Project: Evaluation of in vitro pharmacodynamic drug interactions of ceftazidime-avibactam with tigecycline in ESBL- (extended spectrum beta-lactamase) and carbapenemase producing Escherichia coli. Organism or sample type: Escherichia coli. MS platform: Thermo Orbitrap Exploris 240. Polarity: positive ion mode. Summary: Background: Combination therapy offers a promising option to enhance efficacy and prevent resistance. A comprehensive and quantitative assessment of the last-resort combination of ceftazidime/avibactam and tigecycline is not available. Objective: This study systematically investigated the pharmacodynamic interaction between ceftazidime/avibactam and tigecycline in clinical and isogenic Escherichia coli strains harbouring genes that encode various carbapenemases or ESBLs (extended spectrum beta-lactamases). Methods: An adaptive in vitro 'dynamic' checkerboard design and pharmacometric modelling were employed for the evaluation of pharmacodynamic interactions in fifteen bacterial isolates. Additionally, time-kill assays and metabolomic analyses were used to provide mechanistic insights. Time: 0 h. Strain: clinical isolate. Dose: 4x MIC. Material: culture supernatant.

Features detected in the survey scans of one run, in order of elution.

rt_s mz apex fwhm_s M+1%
259 669.395 1.1e6 12 -
259 554.354 9.9e5 24 -
259 492.278 6.7e5 21 -
260 458.305 1.3e6 14 -
260 742.469 2.0e6 13 52
260 229.175 1.7e6 14 -
260 600.323 1.1e6 15 -
260 414.234 7.1e5 7 -
261 229.106 4.0e6 7 -
261 698.443 2.7e6 13 -
261 214.118 2.5e6 14 -
261 229.203 2.4e6 12 -
261 334.179 1.7e6 10 -
261 229.170 1.5e6 23 -
261 562.325 1.2e6 14 -
261 229.135 1.1e6 18 -
261 393.221 7.7e5 17 -
262 181.097 1.5e6 9 -
262 346.233 1.4e6 10 -
262 607.380 9.9e5 8 -
262 686.359 8.9e5 19 -
263 536.305 1.1e6 20 -
264 72.081 2.7e6 32 -
264 699.446 1.2e6 9 33
264 552.278 1.0e6 21 -
264 424.263 8.3e5 29 -
264 229.063 6.9e5 11 -
264 252.153 6.4e5 38 -
265 591.352 8.1e5 12 -
265 620.364 8.1e5 18 -
265 508.252 7.5e5 18 -
265 562.381 6.6e5 10 -
266 225.160 4.6e6 10 16
266 212.074 1.4e6 17 -
266 755.501 1.2e6 9 43
266 231.097 6.6e5 8 -
267 711.475 1.7e6 8 44
267 559.380 1.4e6 13 -
268 417.216 2.5e6 16 -
268 243.183 1.6e6 10 -
268 242.179 1.2e6 7 -
268 562.370 1.1e6 30 -
269 173.128 5.0e6 13 -
269 150.058 3.2e6 86 -
269 358.208 1.4e6 12 -
269 685.409 7.4e5 12 48
269 297.155 6.7e5 9 -
270 201.123 5.0e6 16 13
270 473.296 3.9e6 20 32
270 663.427 2.5e6 12 38
270 433.244 1.0e6 12 -
271 392.217 2.8e6 23 -
271 443.286 7.9e5 13 -
271 103.054 6.8e5 8 -
271 505.276 6.3e5 15 -
272 158.096 2.3e6 7 -
272 214.086 2.2e6 8 16
273 229.148 4.1e6 6 -
273 626.375 3.2e6 10 -
273 221.092 1.6e6 13 25
273 333.334 9.7e5 31 -
273 130.097 8.7e5 7 -
273 423.260 3.1e6 32 -
273 287.171 2.0e6 22 16
273 302.207 1.9e6 20 -
273 264.135 1.1e6 7 -
273 92.110 8.3e5 10 -
273 297.126 6.5e5 16 -
274 546.349 2.5e6 45 -
274 299.160 1.9e6 4 -
274 527.306 1.8e6 6 -
274 136.075 1.3e6 6 -
275 103.054 1.8e6 4 -
275 627.378 1.1e6 11 30
275 278.138 7.0e5 14 -
276 524.315 1.0e6 14 -
277 557.296 2.3e6 13 38
277 589.322 1.7e6 9 37
277 136.075 1.3e6 8 -
277 522.255 7.8e5 9 -
278 187.144 2.7e6 20 -
278 295.176 2.3e6 8 -
278 166.081 2.2e6 13 -
278 296.162 1.1e6 9 -
278 74.060 6.6e5 12 -
279 311.102 5.1e6 12 21
279 523.312 3.7e6 15 -
279 564.338 1.4e6 17 42
279 207.087 1.3e6 17 -
279 136.075 1.2e6 7 -
279 333.121 9.3e5 9 -
279 104.053 7.9e5 20 -
279 295.156 7.8e5 5 -
279 666.333 7.8e5 10 -
279 317.146 6.9e5 7 -
279 566.271 6.5e5 5 -
279 209.128 6.4e5 26 -
280 354.199 2.7e6 29 -
281 370.173 3.8e6 22 -
281 288.148 2.5e6 14 11
